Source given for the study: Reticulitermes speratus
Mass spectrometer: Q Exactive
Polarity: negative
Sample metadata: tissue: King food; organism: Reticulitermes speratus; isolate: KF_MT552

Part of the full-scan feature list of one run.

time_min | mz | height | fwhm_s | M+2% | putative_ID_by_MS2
10.08 | 660.711 | 8.4e4 | 12 | - |
10.12 | 419.302 | 1.3e5 | 8 | - |
10.28 | 511.793 | 2.2e5 | 8 | - |
10.28 | 500.785 | 1.2e5 | 8 | - |
10.28 | 341.049 | 1.1e5 | 421 | - |
10.28 | 529.803 | 9.2e4 | 8 | - |
10.39 | 417.286 | 1.4e5 | 9 | - |
10.42 | 511.793 | 1.0e6 | 9 | - |
10.42 | 469.782 | 9.4e5 | 9 | - |
10.42 | 500.785 | 9.4e5 | 9 | - |
10.42 | 660.711 | 7.8e5 | 11 | - |
10.42 | 529.803 | 5.0e5 | 9 | - |
10.42 | 348.859 | 4.5e5 | 9 | - |
10.42 | 539.788 | 3.5e5 | 19 | - |
10.42 | 507.798 | 2.4e5 | 9 | - |
10.42 | 509.798 | 1.9e5 | 15 | - |
10.42 | 498.787 | 1.9e5 | 9 | - |
10.42 | 557.834 | 1.9e5 | 13 | - |
10.42 | 465.787 | 1.7e5 | 9 | - |
10.42 | 496.790 | 1.6e5 | 17 | - |
10.42 | 525.809 | 1.5e5 | 17 | - |
10.42 | 390.871 | 1.4e5 | 9 | - |
10.42 | 232.931 | 6.0e4 | 15 | - |
10.50 | 419.302 | 5.5e5 | 11 | - |
10.50 | 472.213 | 9.7e4 | 9 | - |
10.66 | 249.149 | 6.3e4 | 10 | - |
10.83 | 516.204 | 8.4e4 | 10 | - |
10.86 | 417.287 | 2.1e5 | 10 | - |
11.04 | 419.302 | 9.3e5 | 10 | 3 |
11.07 | 472.214 | 1.3e5 | 10 | - |
11.20 | 500.785 | 1.9e6 | 9 | - |
11.20 | 469.782 | 1.1e6 | 9 | - |
11.20 | 511.793 | 3.7e5 | 9 | - |
11.20 | 498.788 | 3.5e5 | 9 | - |
11.20 | 539.788 | 3.2e5 | 15 | - |
11.20 | 529.804 | 3.1e5 | 9 | - |
11.20 | 465.788 | 2.5e5 | 13 | - |
11.20 | 348.859 | 2.2e5 | 9 | - |
11.20 | 507.799 | 1.8e5 | 9 | - |
11.20 | 525.809 | 1.5e5 | 9 | - |
11.20 | 474.984 | 1.4e5 | 37 | - |
11.20 | 660.711 | 1.1e5 | 13 | - |
11.20 | 270.971 | 1.1e5 | 9 | - |
11.20 | 391.888 | 9.0e4 | 9 | - |
11.20 | 254.941 | 8.1e4 | 11 | - |
11.20 | 306.938 | 6.9e4 | 15 | - |
11.59 | 511.793 | 2.5e5 | 8 | - |
11.59 | 348.860 | 1.9e5 | 8 | - |
11.59 | 656.716 | 1.9e5 | 16 | - |
11.59 | 469.782 | 1.8e5 | 10 | - |
11.59 | 500.785 | 1.2e5 | 10 | - |
11.59 | 507.799 | 1.2e5 | 8 | - |
11.59 | 390.871 | 1.1e5 | 8 | - |
11.59 | 465.787 | 9.0e4 | 12 | - |
11.59 | 529.803 | 8.2e4 | 8 | - |
11.88 | 337.206 | 8.7e5 | 9 | - |
11.88 | 299.259 | 5.9e4 | 10 | - |
11.93 | 239.903 | 2.2e5 | 909 | - |
11.93 | 500.785 | 1.0e5 | 7 | - |
11.93 | 288.937 | 9.9e4 | 566 | - |
11.93 | 529.803 | 7.3e4 | 13 | - |
11.93 | 303.914 | 6.5e4 | 256 | - |
11.93 | 241.882 | 6.3e4 | 7 | - |
12.00 | 485.284 | 5.9e4 | 8 | - |
12.07 | 339.200 | 5.9e5 | 14 | 5 |
12.29 | 500.785 | 1.6e6 | 9 | - |
12.29 | 469.782 | 1.3e6 | 9 | - |
12.29 | 511.793 | 1.2e6 | 9 | - |
12.29 | 352.854 | 1.1e6 | 13 | - |
12.29 | 660.711 | 9.5e5 | 15 | - |
12.29 | 529.803 | 7.1e5 | 9 | - |
12.29 | 348.860 | 6.1e5 | 11 | - |
12.29 | 539.788 | 4.0e5 | 17 | - |
12.29 | 498.788 | 3.1e5 | 9 | - |
12.29 | 465.787 | 2.7e5 | 9 | - |
12.29 | 557.835 | 2.7e5 | 14 | - |
12.29 | 509.798 | 2.1e5 | 9 | - |
12.29 | 507.799 | 2.0e5 | 9 | - |
12.29 | 366.906 | 1.5e5 | 13 | - |
12.29 | 390.871 | 1.4e5 | 9 | - |
12.29 | 350.858 | 1.3e5 | 13 | - |
12.29 | 504.274 | 9.1e4 | 11 | - |
12.29 | 346.865 | 9.0e4 | 9 | - |
12.29 | 320.865 | 6.9e4 | 11 | - |
12.29 | 232.931 | 6.1e4 | 11 | - |
12.77 | 381.232 | 4.3e5 | 10 | 5 |
13.18 | 425.259 | 2.2e5 | 10 | - |
13.18 | 299.259 | 6.8e4 | 10 | - |
13.25 | 469.781 | 2.9e6 | 8 | - |
13.25 | 511.792 | 2.6e6 | 8 | - |
13.25 | 500.785 | 1.8e6 | 8 | - |
13.25 | 352.854 | 1.7e6 | 8 | - |
13.25 | 529.803 | 1.2e6 | 8 | - |
13.25 | 539.788 | 1.1e6 | 18 | - |
13.25 | 231.931 | 1.0e6 | 8 | - |
13.25 | 348.860 | 9.3e5 | 8 | - |
13.25 | 465.787 | 7.4e5 | 11 | - |
13.25 | 507.798 | 5.5e5 | 8 | - |
13.25 | 525.809 | 5.2e5 | 12 | - |
13.25 | 390.871 | 4.5e5 | 8 | - |
13.25 | 498.787 | 4.5e5 | 11 | - |
13.25 | 362.876 | 3.8e5 | 8 | - |
13.25 | 350.858 | 2.7e5 | 8 | - |
13.25 | 366.906 | 2.3e5 | 8 | - |
13.25 | 379.863 | 1.6e5 | 13 | - |
13.25 | 351.868 | 1.6e5 | 10 | - |
13.25 | 505.804 | 1.1e5 | 8 | - |
13.25 | 232.931 | 9.5e4 | 8 | - |
13.25 | 306.859 | 9.1e4 | 8 | - |
13.25 | 338.875 | 6.9e4 | 8 | - |
13.25 | 340.860 | 6.1e4 | 8 | - |
13.25 | 337.862 | 5.8e4 | 16 | - |
13.39 | 469.285 | 8.1e4 | 10 | - |
13.69 | 417.208 | 2.9e5 | 10 | - |
13.69 | 446.162 | 1.9e5 | 12 | - |
13.69 | 514.149 | 7.4e4 | 10 | - |
13.69 | 592.093 | 6.9e4 | 10 | 92 |
13.73 | 347.244 | 8.7e4 | 10 | - |
13.73 | 576.120 | 7.0e4 | 10 | - |
13.73 | 560.142 | 6.0e4 | 10 | - |
13.95 | 469.782 | 3.3e6 | 8 | - |
13.95 | 352.854 | 3.0e6 | 8 | - |
13.95 | 249.978 | 2.4e6 | 8 | 1 |
13.95 | 511.793 | 2.2e6 | 8 | - |
13.95 | 231.931 | 1.4e6 | 8 | - |
13.95 | 348.860 | 1.4e6 | 8 | - |
13.95 | 500.785 | 1.3e6 | 13 | - |
13.95 | 529.803 | 1.3e6 | 8 | - |
13.95 | 465.787 | 7.2e5 | 10 | - |
13.95 | 557.834 | 6.8e5 | 16 | - |
13.95 | 539.788 | 6.4e5 | 10 | - |
13.95 | 507.799 | 5.5e5 | 8 | - |
13.95 | 362.876 | 4.6e5 | 8 | - |
13.95 | 390.871 | 4.2e5 | 8 | - |
13.95 | 350.858 | 4.0e5 | 8 | - |
13.95 | 366.906 | 4.0e5 | 8 | - |
13.95 | 509.798 | 4.0e5 | 8 | - |
13.95 | 309.857 | 3.2e5 | 8 | - |
13.95 | 525.809 | 3.1e5 | 10 | - |
13.95 | 498.787 | 3.0e5 | 10 | - |
13.95 | 233.930 | 2.4e5 | 8 | - |
13.95 | 304.870 | 2.2e5 | 18 | - |
13.95 | 351.868 | 2.0e5 | 12 | - |
13.95 | 274.859 | 1.7e5 | 12 | - |
13.95 | 247.983 | 1.5e5 | 8 | - |
13.95 | 232.931 | 1.5e5 | 8 | - |
13.95 | 379.864 | 1.4e5 | 8 | - |
13.95 | 338.875 | 1.3e5 | 8 | - |
13.95 | 252.916 | 1.3e5 | 14 | - |
13.95 | 306.859 | 1.2e5 | 8 | - |
13.95 | 356.831 | 1.2e5 | 12 | - |
13.95 | 311.852 | 1.1e5 | 8 | - |
13.95 | 320.864 | 1.0e5 | 13 | - |
13.95 | 236.929 | 1.0e5 | 8 | - |
13.95 | 416.847 | 9.3e4 | 10 | - |
13.95 | 342.855 | 9.2e4 | 8 | - |
13.95 | 482.813 | 8.8e4 | 8 | - |
13.95 | 388.876 | 8.3e4 | 12 | - |
13.95 | 505.803 | 7.6e4 | 18 | - |
13.95 | 266.969 | 7.4e4 | 8 | - |
13.95 | 369.844 | 7.2e4 | 8 | - |
13.95 | 323.997 | 6.9e4 | 12 | - |
13.95 | 361.890 | 6.6e4 | 8 | - |
13.95 | 340.860 | 6.3e4 | 8 | - |
14.02 | 447.334 | 5.9e4 | 10 | - |
14.09 | 323.901 | 1.3e5 | 237 | - |
14.16 | 478.295 | 7.8e4 | 11 | - |
14.39 | 660.711 | 3.2e6 | 11 | - |
14.39 | 469.782 | 2.3e6 | 7 | - |
14.39 | 511.793 | 2.0e6 | 7 | - |
14.39 | 352.854 | 1.4e6 | 9 | - |
14.39 | 529.803 | 9.8e5 | 11 | - |
14.39 | 539.788 | 9.5e5 | 9 | - |
14.39 | 231.931 | 8.0e5 | 9 | - |
14.39 | 465.787 | 7.2e5 | 9 | - |
14.39 | 500.785 | 6.7e5 | 7 | - |
14.39 | 348.860 | 6.3e5 | 7 | - |
14.39 | 467.787 | 4.5e5 | 13 | - |
14.39 | 509.798 | 4.4e5 | 9 | - |
14.39 | 498.786 | 4.2e5 | 9 | - |
14.39 | 307.856 | 4.1e5 | 9 | - |
14.39 | 525.809 | 4.0e5 | 11 | - |
14.39 | 507.799 | 3.9e5 | 9 | - |
14.39 | 390.871 | 3.3e5 | 9 | - |
14.39 | 496.791 | 3.2e5 | 9 | - |
14.39 | 366.906 | 2.0e5 | 9 | - |
14.39 | 502.780 | 2.0e5 | 9 | - |
14.39 | 338.859 | 1.7e5 | 9 | - |
14.39 | 350.859 | 1.6e5 | 9 | - |
14.39 | 349.868 | 1.5e5 | 13 | - |
14.39 | 306.859 | 9.3e4 | 9 | - |
14.39 | 351.868 | 9.2e4 | 11 | - |
14.39 | 335.862 | 9.1e4 | 11 | - |
14.39 | 346.864 | 8.4e4 | 15 | - |
14.39 | 336.859 | 8.4e4 | 7 | - |
14.39 | 321.211 | 8.3e4 | 9 | - |
14.39 | 323.997 | 7.5e4 | 9 | - |
14.39 | 505.804 | 7.3e4 | 9 | - |
14.39 | 232.932 | 7.1e4 | 9 | - |
14.39 | 305.861 | 7.1e4 | 13 | - |
14.39 | 274.859 | 6.6e4 | 13 | - |
14.39 | 338.874 | 6.0e4 | 11 | - |
14.53 | 566.348 | 1.5e5 | 12 | - | LPC 18:1, C26H52NO7P [M+HCOO]-
14.76 | 409.308 | 9.8e4 | 10 | - |
14.79 | 500.785 | 9.2e5 | 8 | - |
14.79 | 511.793 | 8.8e5 | 8 | - |
14.79 | 469.782 | 7.0e5 | 8 | - |
14.79 | 348.860 | 5.3e5 | 8 | - |
14.79 | 507.799 | 2.4e5 | 8 | - |
14.79 | 539.788 | 2.2e5 | 16 | - |
14.79 | 498.787 | 2.1e5 | 10 | - |
14.79 | 390.871 | 1.7e5 | 8 | - |
14.79 | 509.798 | 1.7e5 | 8 | - |
14.79 | 465.787 | 1.5e5 | 10 | - |
14.79 | 496.791 | 1.3e5 | 14 | - |
14.79 | 525.809 | 1.2e5 | 14 | - |
14.79 | 350.858 | 1.1e5 | 8 | - |
14.79 | 363.877 | 6.6e4 | 8 | - |
14.79 | 346.865 | 6.0e4 | 14 | - |
14.83 | 473.283 | 5.3e5 | 10 | 6 |
14.86 | 271.228 | 9.3e4 | 12 | - |
15.04 | 478.295 | 2.5e5 | 10 | - | LPE 18:1, C23H46NO7P [M-H]-
15.13 | 295.905 | 6.0e4 | 235 | - |
15.20 | 506.290 | 6.4e4 | 11 | - |
15.60 | 660.711 | 2.4e6 | 7 | - |
15.60 | 511.793 | 2.1e6 | 7 | 9 |
15.60 | 500.785 | 2.1e6 | 7 | - |
15.60 | 469.782 | 1.8e6 | 7 | - |
15.60 | 352.854 | 1.7e6 | 8 | - |
15.60 | 348.860 | 1.6e6 | 7 | - |
15.60 | 656.716 | 1.4e6 | 7 | - |
15.60 | 231.931 | 1.1e6 | 8 | - |
15.60 | 529.803 | 7.5e5 | 7 | - |
15.60 | 502.780 | 7.3e5 | 7 | - |
15.60 | 507.798 | 6.3e5 | 8 | 66 |
15.60 | 465.787 | 6.0e5 | 7 | - |
15.60 | 539.788 | 5.8e5 | 7 | - |
15.60 | 362.876 | 5.4e5 | 8 | - |
15.60 | 390.871 | 5.4e5 | 8 | 5 |
15.60 | 557.835 | 4.2e5 | 11 | - |
15.60 | 467.786 | 3.7e5 | 8 | - |
15.60 | 525.809 | 3.4e5 | 7 | - |
15.60 | 498.789 | 3.3e5 | 7 | - |
15.60 | 350.858 | 2.8e5 | 8 | - |
15.60 | 496.791 | 2.6e5 | 8 | - |
15.60 | 515.788 | 2.5e5 | 9 | - |
15.60 | 366.906 | 2.4e5 | 8 | - |
15.60 | 346.864 | 1.8e5 | 8 | - |
15.60 | 232.931 | 1.3e5 | 8 | - |
15.60 | 320.865 | 1.2e5 | 7 | - |
15.60 | 304.870 | 1.2e5 | 12 | - |
15.60 | 250.982 | 1.2e5 | 8 | - |
15.60 | 505.804 | 1.1e5 | 12 | - |
15.60 | 247.983 | 1.1e5 | 11 | - |
15.60 | 408.881 | 8.5e4 | 14 | - |
15.60 | 366.870 | 8.1e4 | 14 | - |
15.60 | 290.854 | 8.0e4 | 16 | - |
15.60 | 236.930 | 7.9e4 | 10 | - |
15.60 | 274.859 | 7.9e4 | 8 | - |
15.60 | 379.864 | 7.7e4 | 14 | - |
15.60 | 483.798 | 7.4e4 | 13 | - |
15.60 | 351.868 | 6.5e4 | 7 | - |
15.60 | 388.876 | 6.4e4 | 14 | - |
15.93 | 500.785 | 8.7e5 | 10 | - |
15.93 | 469.782 | 5.5e5 | 8 | - |
15.93 | 511.793 | 5.2e5 | 8 | - |
15.93 | 656.717 | 3.9e5 | 23 | - |
15.93 | 465.788 | 2.4e5 | 12 | - |
15.93 | 498.787 | 2.2e5 | 10 | - |
15.93 | 507.799 | 2.0e5 | 8 | - |
15.93 | 529.803 | 1.9e5 | 8 | - |
15.93 | 539.788 | 1.8e5 | 10 | - |
15.93 | 496.791 | 1.1e5 | 14 | - |
16.03 | 348.860 | 2.0e5 | 17 | - |
16.07 | 390.871 | 1.2e5 | 9 | - |
16.39 | 271.228 | 1.8e5 | 9 | - |
16.43 | 449.313 | 7.3e4 | 12 | - |
16.46 | 469.782 | 5.9e6 | 8 | - |
16.46 | 511.793 | 5.1e6 | 6 | - |
16.46 | 500.785 | 3.5e6 | 10 | - |
16.46 | 352.854 | 2.5e6 | 8 | - |
16.46 | 539.788 | 2.5e6 | 14 | - |
16.46 | 465.787 | 1.3e6 | 8 | - |
16.46 | 509.798 | 1.1e6 | 10 | - |
16.46 | 525.809 | 1.0e6 | 6 | - |
16.46 | 498.787 | 1.0e6 | 9 | - |
16.46 | 348.860 | 1.0e6 | 6 | - |
16.46 | 231.931 | 1.0e6 | 8 | - |
16.46 | 507.798 | 5.1e5 | 6 | - |
16.46 | 366.906 | 4.5e5 | 8 | - |
16.46 | 309.857 | 3.8e5 | 8 | - |
16.46 | 350.858 | 3.5e5 | 8 | - |
16.46 | 390.871 | 3.3e5 | 8 | - |
16.46 | 351.868 | 2.8e5 | 8 | - |
16.46 | 340.861 | 2.4e5 | 12 | - |
16.46 | 338.860 | 2.3e5 | 8 | - |
16.46 | 342.855 | 2.0e5 | 8 | - |
16.46 | 337.863 | 2.0e5 | 8 | - |
16.46 | 221.946 | 1.9e5 | 8 | - |
16.46 | 233.930 | 1.8e5 | 8 | - |
16.46 | 250.981 | 1.4e5 | 8 | - |
16.46 | 247.983 | 1.3e5 | 8 | - |
16.46 | 311.852 | 1.3e5 | 8 | - |
16.46 | 290.854 | 1.2e5 | 16 | - |
16.46 | 370.003 | 1.2e5 | 61 | - |
16.46 | 479.803 | 9.5e4 | 14 | - |
16.46 | 338.874 | 9.5e4 | 8 | - |
16.46 | 306.859 | 9.3e4 | 10 | - |
16.46 | 335.862 | 8.8e4 | 16 | - |
16.46 | 482.813 | 8.7e4 | 8 | - |
16.46 | 420.842 | 8.7e4 | 16 | - |
16.46 | 239.949 | 8.6e4 | 10 | - |
16.46 | 323.997 | 7.8e4 | 8 | - |
16.46 | 251.982 | 6.7e4 | 8 | - |
16.46 | 229.937 | 6.7e4 | 10 | - |
16.46 | 320.864 | 6.2e4 | 12 | - |
16.46 | 360.881 | 6.0e4 | 10 | - |
16.46 | 361.890 | 5.9e4 | 8 | - |
17.18 | 348.860 | 2.1e5 | 10 | - |
17.18 | 511.793 | 1.6e5 | 10 | - |
17.18 | 507.799 | 7.2e4 | 14 | - |
17.18 | 390.871 | 6.6e4 | 13 | - |
17.18 | 500.785 | 6.4e4 | 14 | - |
17.21 | 469.782 | 7.1e4 | 14 | - |
17.34 | 449.313 | 1.2e6 | 12 | 5 |
17.34 | 502.225 | 1.9e5 | 15 | - |
17.34 | 439.284 | 1.1e5 | 11 | 33 |
17.34 | 548.230 | 5.9e4 | 15 | - |
17.38 | 511.793 | 3.2e5 | 9 | - |
17.38 | 500.785 | 2.7e5 | 9 | - |
17.38 | 469.782 | 1.9e5 | 9 | - |
17.38 | 348.860 | 1.6e5 | 9 | - |
17.38 | 509.798 | 6.7e4 | 9 | - |
17.38 | 539.788 | 6.4e4 | 16 | - |
17.78 | 474.193 | 2.1e6 | 11 | 4 |
17.78 | 375.276 | 3.0e5 | 13 | - |
17.78 | 445.239 | 2.7e5 | 13 | - |
17.78 | 348.859 | 2.1e5 | 11 | - |
17.78 | 542.181 | 1.9e5 | 13 | - |
17.78 | 464.164 | 1.9e5 | 13 | 26 |
17.78 | 491.183 | 1.3e5 | 15 | - |
17.78 | 511.793 | 1.3e5 | 11 | - |
17.78 | 500.785 | 1.3e5 | 13 | - |
17.78 | 472.198 | 1.3e5 | 13 | - |
17.78 | 417.244 | 1.1e5 | 13 | - |
17.78 | 469.782 | 9.6e4 | 11 | - |
17.78 | 558.155 | 5.9e4 | 9 | - |
17.86 | 341.049 | 1.5e5 | 27 | - |
17.86 | 239.949 | 6.4e4 | 24 | - |
17.96 | 299.002 | 6.7e4 | 518 | - |
18.06 | 469.782 | 2.4e5 | 8 | - |
18.06 | 500.786 | 2.4e5 | 10 | - |
18.24 | 469.782 | 3.7e6 | 8 | - |
18.24 | 511.793 | 3.1e6 | 8 | - |
18.24 | 500.785 | 3.0e6 | 8 | 35 |
18.24 | 235.926 | 2.6e6 | 8 | 2 |
18.24 | 352.854 | 2.4e6 | 8 | - |
18.24 | 249.978 | 2.4e6 | 8 | 2 |
18.24 | 348.859 | 1.5e6 | 8 | - |
18.24 | 231.931 | 1.3e6 | 8 | - |
18.24 | 539.788 | 1.3e6 | 8 | - |
18.24 | 465.787 | 9.7e5 | 10 | - |
18.24 | 507.798 | 6.6e5 | 8 | - |
18.24 | 509.798 | 6.6e5 | 9 | - |
18.24 | 498.788 | 6.3e5 | 10 | - |
18.24 | 390.871 | 5.3e5 | 8 | - |
18.24 | 525.809 | 5.0e5 | 8 | - |
18.24 | 362.876 | 4.7e5 | 8 | 10 |
18.24 | 366.906 | 3.7e5 | 8 | - |
18.24 | 350.858 | 2.8e5 | 13 | - |
18.24 | 309.857 | 2.3e5 | 8 | - |
18.24 | 247.983 | 1.9e5 | 8 | - |
18.24 | 351.868 | 1.4e5 | 8 | - |
18.24 | 304.870 | 1.3e5 | 20 | - |
18.24 | 232.931 | 1.3e5 | 8 | - |
18.24 | 221.946 | 1.3e5 | 8 | - |
18.24 | 320.865 | 1.3e5 | 10 | - |
18.24 | 274.859 | 1.2e5 | 8 | - |
18.24 | 338.874 | 1.1e5 | 16 | - |
18.24 | 306.859 | 8.6e4 | 8 | - |
18.24 | 337.863 | 8.5e4 | 8 | - |
18.24 | 561.073 | 8.4e4 | 6 | - |
18.24 | 420.842 | 7.2e4 | 27 | - |
18.24 | 482.812 | 6.8e4 | 6 | - |
18.24 | 225.897 | 6.5e4 | 30 | - |
18.24 | 479.803 | 6.1e4 | 14 | - |
18.24 | 340.859 | 6.0e4 | 8 | - |
18.24 | 266.968 | 5.9e4 | 30 | - |
18.39 | 231.931 | 6.9e5 | 8 | - |
18.39 | 348.859 | 3.2e5 | 8 | - |
18.42 | 511.793 | 9.6e5 | 10 | - |
18.42 | 474.193 | 4.6e5 | 21 | 5 |
18.42 | 470.198 | 3.2e5 | 15 | 15 |
18.42 | 622.124 | 1.1e5 | 13 | 32 |
18.42 | 903.387 | 7.5e4 | 10 | - |
18.46 | 375.275 | 5.5e6 | 10 | 3 |
18.46 | 667.534 | 1.5e5 | 17 | - |
18.53 | 445.239 | 3.1e5 | 21 | - |
18.56 | 542.181 | 8.8e4 | 10 | - |
18.56 | 417.244 | 6.9e4 | 13 | - |
